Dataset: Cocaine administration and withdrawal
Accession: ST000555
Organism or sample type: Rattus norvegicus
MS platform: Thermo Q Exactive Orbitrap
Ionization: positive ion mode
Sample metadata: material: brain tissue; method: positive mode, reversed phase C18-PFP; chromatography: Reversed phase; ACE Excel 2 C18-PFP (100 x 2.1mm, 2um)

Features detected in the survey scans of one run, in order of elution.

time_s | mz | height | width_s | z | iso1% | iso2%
352 | 608.3 | 1.2e5 | 20 | - | - | -
352 | 167.1 | 1.1e5 | 23 | - | - | -
352 | 417.2 | 9.6e4 | 2 | - | - | -
352 | 582.2 | 8.7e4 | 4 | 1 | 50 | -
352 | 815.7 | 7.0e4 | 2 | 1 | 58 | -
352 | 584.3 | 6.3e4 | 4 | - | - | -
352 | 682.2 | 4.7e4 | 5 | - | - | -
352 | 592.6 | 3.7e4 | 3 | - | - | -
352 | 397.2 | 3.5e4 | 3 | - | - | -
352 | 284.4 | 3.5e4 | 3 | - | - | -
352 | 882.0 | 3.2e4 | 7 | - | - | -
352 | 467.4 | 3.2e4 | 3 | - | - | -
352 | 696.4 | 3.1e4 | 14 | - | - | -
352 | 907.1 | 3.0e4 | 6 | - | - | -
352 | 556.2 | 2.8e4 | 3 | - | - | -
352 | 416.7 | 5.9e4 | 2 | - | - | -
352 | 642.2 | 4.8e4 | 6 | - | - | -
352 | 868.4 | 3.8e4 | 8 | 1 | 74 | -
352 | 192.3 | 3.0e4 | 17 | - | - | -
353 | 611.3 | 1.3e5 | 7 | 1 | 37 | -
353 | 641.2 | 3.9e4 | 6 | - | - | -
353 | 609.5 | 9.3e4 | 5 | - | - | -
353 | 865.3 | 4.6e4 | 3 | - | - | -
353 | 899.6 | 4.6e4 | 3 | - | - | -
353 | 904.9 | 4.5e4 | 5 | - | - | -
353 | 368.6 | 3.1e4 | 6 | - | - | -
353 | 413.3 | 1.1e5 | 3 | - | - | -
353 | 615.5 | 8.2e4 | 5 | 1 | 49 | -
353 | 780.5 | 5.8e4 | 4 | 1 | 39 | -
353 | 621.3 | 5.5e4 | 3 | - | - | -
353 | 623.3 | 4.4e4 | 2 | - | - | -
353 | 620.5 | 3.7e4 | 2 | - | - | -
353 | 618.6 | 3.3e4 | 3 | - | - | -
353 | 619.4 | 3.2e4 | 8 | - | - | -
354 | 371.0 | 9.8e4 | 3 | 1 | 38 | 26
354 | 637.6 | 5.9e4 | 6 | 1 | 50 | -
354 | 994.6 | 3.1e4 | 7 | - | - | -
354 | 738.4 | 7.9e4 | 3 | - | - | -
354 | 387.4 | 6.8e4 | 2 | - | - | -
354 | 906.6 | 3.0e4 | 8 | - | - | -
